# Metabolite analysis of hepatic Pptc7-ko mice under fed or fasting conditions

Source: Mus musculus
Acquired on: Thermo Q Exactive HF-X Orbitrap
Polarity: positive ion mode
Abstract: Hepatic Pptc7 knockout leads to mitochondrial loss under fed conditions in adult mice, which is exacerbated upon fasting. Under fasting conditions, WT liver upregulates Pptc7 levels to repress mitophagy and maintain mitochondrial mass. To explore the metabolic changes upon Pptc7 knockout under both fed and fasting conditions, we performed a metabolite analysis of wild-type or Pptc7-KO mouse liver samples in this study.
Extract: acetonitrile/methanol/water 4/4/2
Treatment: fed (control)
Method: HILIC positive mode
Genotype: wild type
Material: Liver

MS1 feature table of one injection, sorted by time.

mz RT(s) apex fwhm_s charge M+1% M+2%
292.9589 732 3.0e6 5 1 6 -
597.0098 732 1.9e6 5 1 14 4
390.9358 732 1.6e6 6 1 8 8
164.9297 732 1.4e6 7 - - -
472.9389 732 1.1e6 5 1 10 -
456.9649 732 9.0e5 5 - - -
554.9419 732 8.0e5 5 1 14 11
679.0126 732 7.7e5 5 1 20 -
685.4343 732 7.6e5 8 1 57 15
538.9681 732 6.7e5 5 1 15 -
694.9866 732 6.6e5 5 1 19 -
636.9451 732 5.9e5 5 1 12 -
74.0606 732 5.9e5 15 - - -
710.9605 732 5.4e5 6 - - -
652.9185 732 4.4e5 5 - - -
620.9712 732 4.4e5 5 - - -
369.9491 732 3.6e5 6 - - -
270.9771 732 3.4e5 5 - - -
228.0214 732 2.0e6 7 1 7 -
226.9874 733 3.9e6 6 1 5 -
374.9619 733 1.4e6 5 1 9 -
183.9743 733 7.7e5 9 - - -
271.9723 733 6.8e5 5 - - -
254.9823 733 3.7e5 6 - - -
266.9225 733 3.4e5 7 - - -
250.9485 733 3.3e5 6 - - -
142.9479 733 1.4e6 10 - - -
107.9670 733 7.9e5 7 - - -
148.9931 733 6.0e5 8 - - -
189.9694 733 4.9e5 7 - - -
344.9838 733 4.7e5 7 - - -
262.9812 733 4.5e5 13 - - -
246.9325 733 4.3e5 6 - - -
168.0992 733 3.6e5 5 - - -
389.1310 743 6.2e5 6 1 14 -
223.0743 746 4.9e5 8 1 9 -
111.0554 748 5.6e5 21 - - -
86.9091 749 3.7e6 13 - - -
125.9378 750 1.0e6 12 - - -
255.1004 750 4.4e5 4 - - -
127.9351 750 4.4e5 12 - - -
130.1589 750 3.4e5 15 - - -
721.5056 751 6.0e5 103 - - -
134.1174 752 1.0e6 17 - - -
222.0546 752 7.8e5 186 - - -
274.2734 752 6.8e5 188 1 25 -
508.0025 752 3.8e5 28 - - -
97.0764 752 3.1e5 27 - - -
161.1301 753 2.7e6 9 1 4 -
664.4561 753 8.3e5 47 1 26 -
182.1146 753 7.4e5 9 - - -
118.1227 753 6.4e5 30 - - -
146.0187 754 1.8e6 35 - - -
222.0045 754 5.3e5 54 - - -
680.4790 754 3.2e5 56 - - -
101.0600 754 2.5e6 9 1 5 -
160.6300 754 1.1e6 6 - - -
159.6384 754 1.1e6 7 - - -
225.2069 754 6.7e5 130 - - -
162.1370 756 2.0e6 10 1 13 -
272.0170 756 4.0e5 129 - - -
181.0281 756 3.0e6 521 - - -
663.4526 756 1.7e6 58 - - -
288.2890 756 3.8e5 372 1 22 -
142.0859 756 3.6e5 9 - - -
130.1225 756 3.2e5 11 - - -
129.1021 757 4.2e5 31 - - -
130.1589 757 4.2e5 14 - - -
335.0631 757 3.5e5 4 - - -
74.0606 758 9.6e5 27 - - -
124.0869 758 9.0e5 280 - - -
86.0969 758 4.1e5 28 - - -
134.1174 759 9.8e5 153 - - -
186.0520 759 3.9e5 4 - - -
116.1071 761 3.7e5 9 - - -
722.5088 761 3.1e5 82 - - -
241.1291 762 4.2e5 6 - - -
69.0453 762 4.0e5 25 - - -
90.0918 763 5.4e5 28 - - -
74.0606 765 9.3e5 10 - - -
111.0554 766 6.6e5 6 - - -
162.1121 767 1.0e6 89 - - -
136.9400 767 4.1e5 20 - - -
104.9926 768 3.5e6 30 - - -
116.1071 769 3.6e5 6 - - -
104.1073 770 1.5e6 19 - - -
118.1227 770 5.8e5 277 1 9 -
69.0453 772 4.3e5 10 - - -
138.0579 774 1.0e6 17 - - -
164.0079 775 1.6e6 4 1 2 -
185.9899 775 6.6e5 4 - - -
205.0345 775 4.2e5 4 - - -
101.0712 776 6.4e5 300 - - -
111.0555 778 7.0e5 121 - - -
230.2474 780 4.5e5 252 - - -
95.0608 781 9.7e5 25 - - -
112.0871 782 3.1e6 20 - - -
156.0419 785 7.8e5 6 1 4 -
106.0865 786 1.0e6 288 - - -
74.0606 790 9.1e5 268 - - -
